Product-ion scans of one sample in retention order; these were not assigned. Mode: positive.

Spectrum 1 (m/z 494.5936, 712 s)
226.9501 100
158.9624 60
491.3008 58
358.2387 42
254.2850 40
362.9167 40
316.7950 39
429.4396 38
103.0337 37
243.0784 37
449.2278 36
250.2548 35
318.8007 35
492.3024 35
449.1945 34
453.3880 32
162.8978 31
448.3466 30
456.3210 29
287.2168 29
427.2730 29
284.1792 28

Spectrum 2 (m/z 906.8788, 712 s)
226.9509 100
903.5596 34
362.9254 24
904.5759 21
634.8779 16
575.2540 16
838.8382 15
702.8688 15
520.2488 14
498.8987 12
521.2460 12
611.3629 12
492.2185 12
379.1860 12
429.7284 11
507.1616 11
158.9623 11
284.2732 11
608.2471 11
693.8417 11
430.9222 10
508.2333 10

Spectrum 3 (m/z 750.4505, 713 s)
709.3825 100
711.3817 47
710.3866 33
712.3856 19
713.3890 4
693.3522 4
746.8430 3
747.8443 2
694.3530 2
747.5475 2
653.3123 2
430.9134 2
695.3497 2
711.4880 2
362.9281 1
709.2621 1
265.1905 1
469.2776 1
709.1111 1
696.3549 1
710.5078 1
710.1296 1

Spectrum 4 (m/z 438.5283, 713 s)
371.1618 100
165.0952 35
315.1308 31
392.2217 30
230.7595 29
245.2934 29
215.1780 28
293.1879 28
303.9962 28
343.2275 28
168.9532 27
359.1858 27

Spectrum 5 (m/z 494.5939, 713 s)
226.9501 100
158.9594 62
491.2711 31
455.3118 30
245.1313 28
424.8546 27
242.2823 26
453.7792 25
450.4954 23
359.1443 22
492.3419 22
271.3217 21
277.1816 21
339.1800 21
184.8849 21
287.8723 21
300.7018 20
353.0865 20
362.9239 20
456.3010 20
491.5279 20
268.2620 19

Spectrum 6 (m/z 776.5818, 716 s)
226.9544 100
469.2791 96
495.2896 80
774.8687 80
470.2829 62
774.6192 57
522.5912 53
772.8527 52
773.8577 50
111.0923 46
523.4024 46
773.6143 44
773.4977 44
158.9608 43
496.2932 43
223.0577 42
257.1016 42
498.9309 42
526.3524 42
265.9586 41
419.2646 41
499.2733 41

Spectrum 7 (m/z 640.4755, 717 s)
226.9481 100
347.2169 94
637.4193 74
637.5106 69
364.9240 57
569.3073 53
638.4213 50
483.5284 49
360.1928 42
638.6796 41
158.9670 40
638.3604 40
228.9517 35
357.2226 34
524.7646 34
371.8127 33
283.2627 33
389.2508 33
585.2866 33
217.0969 32
303.1876 32
427.2158 31

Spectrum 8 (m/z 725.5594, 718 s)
685.4293 100
686.4334 62
722.4717 53
556.8594 44
299.2288 38
450.8401 34
227.9556 30
723.5446 29
392.8827 29
272.1999 28
341.3190 27
420.8343 27
687.7682 27
365.1268 26
366.2952 26
271.1469 25
362.9274 25
657.3599 25
721.5986 25
337.1403 24
688.9064 24
339.3254 24

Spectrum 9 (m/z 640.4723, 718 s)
637.4373 100
283.2604 95
362.9310 78
637.5243 72
371.1577 71
430.9149 67
294.9410 48
347.2186 46
242.2938 44
638.3594 44
436.7659 42
563.8575 42
312.3026 41
620.5989 41
483.5100 40
637.5601 40
638.5932 40
136.1108 39
206.1852 39
284.2662 39
374.2375 39
401.9243 39

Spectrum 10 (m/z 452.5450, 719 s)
242.2846 100
406.4015 65
256.2786 58
228.2646 51
386.8509 51
374.8654 49
268.2154 48
317.0049 45
388.9283 44
199.0944 41
214.2499 41
315.1721 41
413.2708 40

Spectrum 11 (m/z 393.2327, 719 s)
158.9643 100
226.9526 93
391.2356 77
323.1897 68
195.1213 58
150.1228 54
255.0248 49
325.0601 49
390.2560 49
160.9628 48
391.1809 48
266.9620 45
293.2107 45
351.0314 44
371.7546 44
90.9711 43

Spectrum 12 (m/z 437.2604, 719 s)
371.1719 100
368.3092 89
393.2103 83
308.7640 79
134.9963 77
434.2874 75
326.8746 69
331.1668 67

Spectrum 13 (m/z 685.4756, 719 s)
683.4327 100
226.9550 15
257.1012 11
363.2279 11
604.7667 10
616.3574 9
352.2929 9
243.9478 9
158.9643 9
178.1332 9
175.0337 9
437.2361 8
683.6130 8
309.2713 8
538.2761 8
359.0299 8
606.3535 8
294.9301 7
261.2149 7
281.0541 7
604.8989 7
222.0925 7

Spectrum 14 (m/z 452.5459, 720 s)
186.2292 100
162.0506 91
391.1771 78
380.2373 72
217.0999 70
162.1418 69
226.9445 69
371.1603 65
450.2832 65
231.0659 44

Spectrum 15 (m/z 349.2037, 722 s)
347.2462 100
241.1369 69
311.1173 64
347.1312 57
347.3092 57
347.1753 53
123.0369 51
347.2145 49
301.2184 47

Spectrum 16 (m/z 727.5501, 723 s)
725.5167 100
685.4448 32
119.0843 23
226.9539 22
664.4607 18
320.8658 18
725.0275 16
687.4537 15
723.3348 15
662.4352 15
571.3224 14
659.5261 14
334.2390 14
344.1830 14
724.5327 14
610.5135 13
420.7827 13
694.4308 13
215.0904 12
514.3548 12
670.6084 12
363.9274 12

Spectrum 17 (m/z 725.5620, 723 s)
685.4406 100
302.2256 71
687.4290 69
682.5006 68
722.4655 68
723.5396 63
660.4376 59
533.5280 58
645.8860 58
327.2129 57
706.1383 57
215.0904 56
721.4728 54
158.9624 51
711.5588 48
119.0881 46
219.0839 46
362.9182 46
722.2428 46
227.9474 45
445.3062 45
522.6752 45

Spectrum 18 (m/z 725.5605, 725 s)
685.4347 100
722.5216 81
686.4366 66
325.2421 57
321.1724 56
158.9597 54
353.2658 47
204.0794 46
197.1565 45
184.1063 45
276.1354 45
513.3756 45
592.8564 41
297.2809 39
687.4608 39
301.2160 38
418.0843 38
517.9174 38
555.3427 38
678.1329 36
294.9317 36
387.2083 36

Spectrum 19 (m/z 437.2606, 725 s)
371.1632 100
337.1450 90
328.8720 85
388.8863 82
184.8841 78
99.9106 75
301.0053 70
419.1797 70
369.2036 67
311.9274 65
351.1107 65
307.2979 63
245.0688 62
372.1664 60
435.3069 60
320.8611 57

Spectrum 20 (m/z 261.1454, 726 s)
259.0191 100
227.0848 71
105.9528 57
188.9818 52
189.9872 51
243.1058 43
259.1536 43
184.1352 42
178.9866 40
259.1015 33

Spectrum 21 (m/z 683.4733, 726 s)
226.9532 100
681.4265 88
160.9677 72
430.9172 67
158.9716 65
310.3147 65
614.3340 63
467.2510 60
236.1435 59
461.1964 56
523.5947 56
561.5860 55
607.2449 53
637.4990 53
637.6046 53
431.9168 52
481.2846 52
541.3040 52
388.8453 51
398.2773 51
663.4503 51
680.5464 51

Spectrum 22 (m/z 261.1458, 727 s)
259.1111 100
259.0179 81
190.1660 69
190.9019 69
218.0564 68
219.1009 62
205.0806 56
258.2786 40

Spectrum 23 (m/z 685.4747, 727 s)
683.4331 100
226.9484 25
158.9633 16
227.0339 15
397.3170 14
154.0890 14
197.9810 14
312.2918 13
241.0437 13
514.2352 13
220.1863 12
414.2096 12
364.3891 12
608.9236 12
683.5656 12
362.9259 12
265.9630 12
415.7786 12
430.9119 12
305.3357 11
173.1481 11
387.2186 11

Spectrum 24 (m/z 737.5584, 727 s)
469.2823 100
430.9172 90
226.9519 84
733.5427 68
735.5312 66
362.9247 61
351.1504 60
229.2192 53
401.9479 51
509.3094 51
510.3209 51
360.2486 50
735.4901 50
238.8457 45
672.4673 45
418.0949 43
254.9261 42
294.9541 42
523.6205 42
734.4587 42
163.1516 41
328.0051 41

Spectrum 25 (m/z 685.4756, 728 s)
683.5947 100
227.0060 60
683.5280 19
533.1306 16
155.0097 16
682.8163 16
111.0664 16
274.9983 15
682.6246 15
331.2538 15
681.0706 14
249.2077 14
681.5849 14
554.4620 13
682.8742 13
619.4995 13
317.1947 13
665.5199 13
283.1010 12
658.5906 12
464.8848 12
266.2593 12

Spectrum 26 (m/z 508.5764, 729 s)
371.2457 100
95.1093 49
170.1233 47
260.9305 47
177.1547 46
259.1780 45
238.9588 41
445.0755 41
285.2520 40
437.3360 40
200.1492 39
219.0950 39
181.1267 38
301.1910 38
184.9315 37
130.1519 36
263.2215 36
451.9003 36
492.6615 36
372.2473 35
441.4010 35

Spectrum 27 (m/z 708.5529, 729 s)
495.3851 100
663.6111 60
551.4603 35
496.3875 27
664.6122 24
552.4651 18
440.3076 17
608.5338 16
227.0062 13
705.6445 11
553.4598 9
439.3183 9
310.2917 8
706.3201 8
383.2344 7
609.2183 7
665.6218 7
674.5671 7
705.6901 7
607.5323 6
436.3098 6
570.4594 6

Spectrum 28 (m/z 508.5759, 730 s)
505.5710 100
469.5586 73
438.4507 65
227.0600 64
441.3729 52
422.8399 51
129.1245 49
375.0572 49
472.0384 49
172.2034 47
377.3893 47
506.5379 47
424.6552 45
454.6874 45
506.7523 44
371.3462 42
327.3702 41
459.4457 41
337.0356 40
437.0842 40
505.7159 40

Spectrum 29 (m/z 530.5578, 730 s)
227.0591 100
159.0363 90
466.4869 30
528.8079 30
395.3324 30
295.0838 29
268.1128 22
363.0572 22
363.3316 21
487.5372 21
463.4736 21
528.5479 21
228.0529 20
331.3260 20
464.5627 20
527.5342 17

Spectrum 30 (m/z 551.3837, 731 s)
508.7882 100
509.7938 33
368.3104 11
481.4909 10
549.5931 10
549.6284 9
543.7815 9
492.7841 8
503.5605 8
201.1334 8
510.8147 8
465.1636 8
465.7447 8
549.0898 8
189.7771 8
482.4938 8
549.8375 7
378.4264 7
464.7363 7
517.5443 7
549.2635 7
549.6625 7

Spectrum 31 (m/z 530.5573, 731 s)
227.0600 100
159.0389 56
488.7072 39
482.7494 38
431.1296 35
266.0938 29
528.7586 28
463.5037 26
340.7663 25
487.5066 23
527.5835 22
528.7948 21
187.1836 21
393.4052 20
397.4217 19
159.0633 18
229.0675 18
362.7274 18
485.5395 18
528.6899 18
395.1861 18
488.0385 18

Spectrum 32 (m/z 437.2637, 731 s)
215.1785 100
371.3372 84
254.8932 81
435.5100 77
129.0092 72
312.0026 67
302.1138 64
435.3965 64
253.0057 63
258.1132 61
351.3532 58
321.2938 56
389.3549 55
434.4124 55

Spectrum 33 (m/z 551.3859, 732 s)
508.7885 100
509.7893 31
481.4893 19
464.7346 13
492.7817 11
508.5133 8
549.6884 8
414.3922 8
337.2623 8
506.8358 7
534.8088 7
466.7580 7
483.6639 7
227.0586 7
251.7186 7
548.7845 7
519.8158 7
170.1667 7
319.0071 7
417.3361 7
508.9724 7
510.8098 7

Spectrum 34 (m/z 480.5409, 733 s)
441.5183 100
159.0366 63
478.4971 62
349.2242 61
315.3078 51
367.1026 51
244.0603 50
108.0163 49
436.6957 48
477.4161 48
397.2567 46
442.4990 45
376.3868 43
478.5842 43
331.3461 42
477.5508 36
478.5345 32

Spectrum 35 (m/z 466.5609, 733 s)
266.0930 100
464.5116 83
159.0366 70
463.5031 70
464.0208 69
464.5373 58
259.0815 44
399.3663 43
281.9826 42
329.2875 42
464.7454 42
466.5551 42
149.0952 41
465.0033 41
434.4356 39
199.0509 38
245.2186 38
378.2197 38
400.3934 36
423.2929 36
464.6642 34
169.0400 33

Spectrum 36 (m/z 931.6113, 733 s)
503.4843 100
607.5508 37
504.4959 32
693.6223 24
363.0945 22
499.1426 21
227.0611 21
465.4571 19
857.9277 19
930.0100 17
861.9042 17
271.2141 17
244.0572 16
583.5452 16
929.9219 15
480.4848 15
622.5709 14
858.9384 14
899.9412 14
520.4938 14
929.0467 14
900.9774 13

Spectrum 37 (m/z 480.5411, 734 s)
441.5131 100
384.8051 43
243.0711 42
362.4175 36
464.2601 36
421.3487 34
149.0987 31
314.2929 30
478.7524 30
315.3207 28
415.4620 27
413.4183 27
477.7271 27
401.1534 26
188.9961 25
227.0607 25
419.7036 25
347.3543 25
360.2607 25
345.2390 24
383.7515 24
477.4735 24

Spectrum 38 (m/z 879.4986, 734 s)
811.8615 100
812.8651 26
825.9268 21
217.2114 20
555.4747 12
583.5463 12
811.9590 12
266.0907 12
271.1229 12
584.5309 11
814.8737 10
227.0698 9
253.1927 8
380.2693 8
575.5503 8
595.5769 8
251.2831 8
587.7349 8
479.2150 7
470.1635 7
875.9606 7
876.1057 7

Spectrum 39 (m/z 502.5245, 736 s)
500.7631 100
437.4502 61
363.1006 60
459.1706 57
459.4368 57
227.0639 55
499.4957 48
228.0717 46
385.3705 46
320.2810 44
437.5093 44
500.6029 43
265.2906 42
465.4907 42
412.4868 41
417.4344 38
500.5417 37
204.2047 36
226.8548 36
477.1808 36
319.0247 35
359.3686 35

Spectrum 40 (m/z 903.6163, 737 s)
520.4952 100
227.0607 85
606.5695 64
575.5445 55
159.0396 49
607.5771 43
635.1830 43
519.4840 42
593.5648 39
521.5011 35
547.5348 35
902.0146 35
499.1370 34
431.1166 32
576.5543 32
460.4527 30
567.1649 28
635.5767 28
505.4677 27
487.4331 24
548.5280 21
578.5764 21

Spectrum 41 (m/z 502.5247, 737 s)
227.0615 100
500.7657 91
437.4449 68
500.5399 51
228.0659 50
332.3315 46
184.9823 43
266.0885 42
365.0965 39
495.8680 36
499.5318 35
230.0725 34
321.0247 33
366.2248 33
210.2176 32
433.4101 32
185.9687 31
295.0824 31
364.1024 30
366.1295 30
390.0240 30
427.7099 29

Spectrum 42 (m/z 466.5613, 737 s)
227.0615 100
329.3624 58
464.9933 48
159.0386 46
295.0769 42
334.3995 39
424.2341 35
459.7369 34
382.3372 33
464.0031 33
239.2662 32
111.0955 31
386.8539 31
363.0999 30
424.6688 30
163.1035 28
464.5167 28
350.9811 28
266.0816 27
463.5207 22

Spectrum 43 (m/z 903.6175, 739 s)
227.0598 100
520.4965 74
519.4803 62
575.5367 56
606.5641 56
635.5912 38
363.0982 32
576.5456 32
431.1252 28
460.4471 28
703.6960 28
901.9879 28
492.4893 27
607.5685 26
459.4381 26
635.1777 26
663.6202 24
159.0415 23
662.6240 23
548.5398 21
567.1513 21
703.1987 21

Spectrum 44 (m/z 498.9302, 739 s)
227.0594 100
159.0399 24
363.1026 14
495.7973 13
228.0635 13
47.9552 11
431.1145 11
295.0811 10
497.0742 9
157.0608 9
464.0043 8
257.0424 8
362.2643 8
495.8358 8
447.5370 7
191.1228 7
227.0884 7
266.0888 7
184.9782 7
91.0185 7
483.5534 7
203.1254 6

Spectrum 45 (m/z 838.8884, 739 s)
227.0592 100
567.1597 33
635.1808 28
431.1201 28
228.0618 27
703.2003 21
159.0374 20
363.0999 17
836.8701 16
499.1394 16
173.1636 12
295.0792 12
567.2272 12
563.7495 12
364.0966 12
315.3336 11
729.0701 11
291.3245 10
213.8020 10
266.0855 10
272.8726 10
461.1529 10

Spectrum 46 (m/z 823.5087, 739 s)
227.0614 100
583.5302 75
584.5441 74
363.0983 62
568.4977 61
289.1285 56
567.4951 51
108.1438 47
339.4036 47
218.2051 46
431.1209 45
345.4040 43
389.0399 43
756.9758 43
159.0404 42
821.8620 41
277.3200 40
311.3448 40
359.3829 39
522.8428 39
559.1506 39
345.3596 38

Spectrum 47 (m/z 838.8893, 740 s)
227.0584 100
567.1575 50
703.2025 34
159.0384 18
837.1298 18
295.0746 17
772.8541 15
704.2045 14
363.0973 14
431.1154 12
499.1374 12
303.3041 11
515.6089 10
303.3700 10
332.4128 10
125.1536 9
364.1012 9
613.8076 9
237.2275 9
341.2392 9
581.8233 9
615.7951 9

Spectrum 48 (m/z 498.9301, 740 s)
227.0584 100
363.0978 21
159.0394 11
321.0399 9
91.0240 9
495.8042 9
495.5901 9
226.9085 8
58.0506 8
266.1176 8
228.0717 7
222.2489 7
229.0666 7
428.6587 7
250.1221 7
431.1215 7
495.7565 7
296.0846 7
181.2043 6
295.0806 6
496.7907 6
252.9952 6

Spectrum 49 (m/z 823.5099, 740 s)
227.0586 100
583.5266 78
567.4952 42
159.0411 29
507.3808 29
657.1276 26
269.3356 25
430.4781 25
372.3545 24
742.2483 24
317.3675 23
355.0556 23
443.0752 23
497.5108 23
290.1342 22
301.3692 22
373.1385 22
730.1443 22
431.1272 21
779.9465 21
212.0936 21
329.1853 21

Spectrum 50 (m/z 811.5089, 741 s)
583.5328 100
227.0618 46
555.4855 40
584.5303 40
329.1837 30
146.1873 28
271.1171 17
453.4865 14
301.3551 14
745.9412 14
552.3511 12
762.6721 12
228.0650 12
347.3679 12
493.2763 11
358.2444 11
370.4027 11
584.5938 11
641.2390 11
67.9990 11
543.1962 10
290.1281 10

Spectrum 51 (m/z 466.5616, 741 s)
463.9961 100
200.1970 76
463.5196 73
266.0850 72
159.0421 60
218.9351 47
420.1259 47
335.8267 44
422.4016 43
380.2871 40
402.0134 40
240.1559 38
360.7090 38
450.6887 38
198.0789 37
373.7972 37
464.5309 29

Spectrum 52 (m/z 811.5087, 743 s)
555.3583 100
583.3928 87
227.0064 86
556.3507 62
584.3934 62
363.0068 51
499.0305 36
329.1092 35
809.7402 34
301.2864 32
606.0600 32
146.1503 30
541.0184 26
581.3931 25
273.2409 23
809.2264 21
277.2474 21
499.3039 21
565.0197 21
744.0479 21
231.0506 21
267.0328 21

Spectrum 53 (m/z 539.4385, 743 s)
327.3069 100
536.7375 58
328.3096 48
537.7111 32
536.7067 30
284.3574 20
537.3878 20
271.0419 15
481.3575 15
536.4631 14
507.9202 11
107.9939 11
336.8416 11
439.2875 11
294.8378 11
221.1947 10
147.1522 10
159.0057 10
235.2229 10
537.6688 10
266.0265 9
211.8667 9

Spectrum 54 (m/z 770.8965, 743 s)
227.0054 100
431.0142 44
159.0029 33
499.0185 30
635.0385 19
363.0121 13
703.0286 13
149.0658 12
768.8845 11
419.4302 11
567.0220 11
396.2830 10
768.9949 10
235.1862 10
561.5900 10
767.7949 9
173.1979 9
549.5938 9
559.3517 9
223.1171 9
236.1824 9
263.1860 9

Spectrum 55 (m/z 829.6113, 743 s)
227.0049 100
827.7338 73
825.6522 63
827.8630 63
461.3510 58
387.1634 56
492.0056 55
767.9686 54
423.3527 53
311.9910 47
216.9714 44
370.8929 44
473.3429 44
686.6138 44
761.5505 44
827.6275 44
353.0992 44
725.7511 44
827.9052 43
187.1986 42
235.2626 42
533.6317 42

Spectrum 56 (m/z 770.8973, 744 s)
226.9501 100
634.8811 46
566.8890 31
362.9229 25
430.9097 23
498.9011 15
702.8605 12
767.5201 12
227.9538 11
294.9330 11
301.2122 9
574.8470 9
724.0879 9
634.8154 9
704.8817 9
289.1394 8
401.9358 8
768.6785 8
158.9645 8
605.9069 8
293.1343 8
364.8917 8

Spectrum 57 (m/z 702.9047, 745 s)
430.9136 100
226.9500 67
158.9648 31
566.8897 22
362.9250 21
498.9072 21
701.3939 20
699.5821 20
698.9843 15
294.9334 14
197.9760 12
90.9751 11
363.9245 10
663.4321 10
305.3123 9
631.4606 9
515.2979 9
599.1575 9
633.6028 9
398.3025 9
699.4744 9
219.0573 9

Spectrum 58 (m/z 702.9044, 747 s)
431.0229 100
227.0083 93
159.0051 43
499.0269 32
363.0202 30
567.0344 18
700.7283 15
228.0153 14
637.5858 14
700.7755 13
364.0199 13
700.5828 13
699.4946 12
150.8919 10
359.1073 9
467.6648 9
535.3708 9
123.8536 9
659.4550 9
337.1907 9
357.2464 9
363.3025 9

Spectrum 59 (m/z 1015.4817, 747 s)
811.6727 100
227.0082 54
812.6821 34
431.0235 30
879.6667 27
813.6811 23
947.6886 16
531.6653 13
535.6459 12
597.2076 12
635.4508 12
882.6822 11
159.0103 11
880.6813 10
365.2324 10
490.9945 10
522.7398 10
602.7265 9
246.1389 9
406.9919 9
606.0693 9
614.3929 9

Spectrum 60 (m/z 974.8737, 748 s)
227.0086 100
466.6527 34
811.6838 26
703.0391 25
363.0176 24
467.6757 20
839.0533 19
907.0617 18
635.0359 16
771.0527 14
522.7279 14
431.0290 14
467.6505 14
499.0232 13
773.0663 12
873.0753 12
704.0317 12
226.9397 11
266.0230 10
467.4668 10
567.0415 10
661.7418 10

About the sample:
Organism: Cyanobacteria
Acquired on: maXis
Preparation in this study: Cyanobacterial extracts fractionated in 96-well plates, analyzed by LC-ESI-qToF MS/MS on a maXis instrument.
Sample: method: LC-ESI-qToF MS/MS, maXis
Study: Cyanobacteria
